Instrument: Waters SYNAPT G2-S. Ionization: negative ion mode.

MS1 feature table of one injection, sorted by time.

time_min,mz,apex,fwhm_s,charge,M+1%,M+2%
8.42,541.277,5.2e2,19,-,-,-
8.45,515.299,3.2e3,4,-,-,-
8.45,594.278,1.0e3,15,-,-,-
8.45,858.673,8.9e2,10,-,-,-
8.45,517.314,8.3e2,20,-,-,-
8.45,233.118,8.2e2,7,-,-,-
8.45,248.960,7.9e2,10,-,-,-
8.45,349.202,7.1e2,14,-,-,-
8.45,876.491,6.6e2,15,-,-,-
8.45,185.577,5.5e2,15,-,-,-
8.45,163.034,5.4e2,5,-,-,-
8.47,567.292,4.1e3,4,1,36,-
8.47,295.158,3.8e3,5,-,-,-
8.47,263.168,3.0e3,17,-,-,-
8.47,307.194,2.6e3,11,-,-,-
8.47,636.251,1.6e3,6,-,-,-
8.48,317.175,1.4e3,10,-,-,-
8.48,635.279,9.1e2,11,-,-,-
8.48,165.979,6.4e2,17,-,-,-
8.48,149.061,6.0e2,10,-,-,-
8.48,303.199,4.8e2,12,-,-,-
8.48,1021.523,4.5e2,20,-,-,-
8.48,804.632,4.4e2,6,-,-,-
8.50,192.082,2.8e3,75,2,24,-
8.50,592.264,2.4e3,22,-,-,-
8.50,513.288,2.4e3,6,-,-,-
8.50,185.075,2.0e3,72,-,-,-
8.50,295.137,9.1e2,7,-,-,-
8.50,664.194,6.2e2,9,-,-,-
8.50,274.885,5.6e2,14,-,-,-
8.50,572.289,5.0e2,6,-,-,-
8.50,180.973,4.3e2,7,-,-,-
8.52,333.135,4.3e3,5,-,-,-
8.52,457.256,3.8e3,5,1,26,-
8.52,405.065,1.7e3,4,-,-,-
8.52,660.255,7.2e2,36,-,-,-
8.52,532.267,6.3e2,12,-,-,-
8.52,924.494,4.7e2,17,-,-,-
8.54,455.241,1.9e3,6,-,-,-
8.54,384.220,7.2e2,8,-,-,-
8.54,704.240,6.8e2,21,-,-,-
8.54,717.524,4.2e2,21,-,-,-
8.55,199.090,1.6e3,83,-,-,-
8.55,653.333,1.3e3,4,-,-,-
8.55,663.275,1.0e3,7,-,-,-
8.55,381.264,1.0e3,6,-,-,-
8.55,335.223,9.3e2,9,-,-,-
8.55,815.380,6.4e2,20,-,-,-
8.55,641.197,6.0e2,12,-,-,-
8.55,554.323,5.8e2,9,-,-,-
8.55,214.049,4.7e2,31,-,-,-
8.57,305.176,3.1e3,4,-,-,-
8.57,283.092,1.5e3,6,-,-,-
8.57,505.254,8.7e2,11,-,-,-
8.57,540.272,8.7e2,26,-,-,-
8.57,457.295,7.1e2,9,-,-,-
8.57,256.846,4.6e2,19,-,-,-
8.59,483.310,3.4e3,4,-,-,-
8.59,339.184,3.2e3,5,-,-,-
8.59,607.284,2.4e3,6,-,-,-
8.59,309.152,1.2e3,20,-,-,-
8.59,823.389,5.9e2,7,-,-,-
8.59,206.898,5.2e2,14,-,-,-
8.59,492.345,4.8e2,4,-,-,-
8.60,365.140,2.4e3,6,-,-,-
8.60,311.222,1.7e3,9,-,-,-
8.60,339.073,1.3e3,5,-,-,-
8.60,149.060,8.2e2,7,-,-,-
8.60,437.069,7.2e2,8,-,-,-
8.60,812.534,6.6e2,38,-,-,-
8.60,632.318,6.6e2,18,-,-,-
8.60,711.332,5.3e2,9,-,-,-
8.60,947.506,5.0e2,19,-,-,-
8.60,716.576,4.5e2,7,-,-,-
8.60,586.311,4.3e2,8,-,-,-
8.63,313.238,3.1e3,7,-,-,-
8.63,589.332,9.1e2,37,-,-,-
8.63,381.226,8.0e2,24,-,-,-
8.63,379.212,7.1e2,36,-,-,-
8.63,631.309,6.6e2,11,-,-,-
8.63,883.435,6.3e2,12,-,-,-
8.63,688.544,6.2e2,14,-,-,-
8.63,999.529,5.1e2,29,-,-,-
8.65,527.260,3.8e3,6,-,-,-
8.65,389.196,3.0e3,6,1,17,-
8.65,333.206,2.8e3,5,-,-,-
8.65,489.295,2.6e3,5,-,-,-
8.65,531.202,2.5e3,6,-,-,-
8.65,360.221,2.3e3,6,-,-,-
8.65,511.277,2.1e3,5,-,-,-
8.65,463.303,1.8e3,5,-,-,-
8.65,555.328,1.3e3,6,-,-,-
8.65,856.507,1.2e3,33,-,-,-
8.65,405.263,1.2e3,6,-,-,-
8.65,526.256,5.9e2,10,-,-,-
8.65,898.491,5.6e2,10,-,-,-
8.65,329.247,5.0e2,17,-,-,-
8.67,288.619,3.7e3,19,-,-,-
8.67,469.294,3.7e3,6,-,-,-
8.67,595.247,1.7e3,4,-,-,-
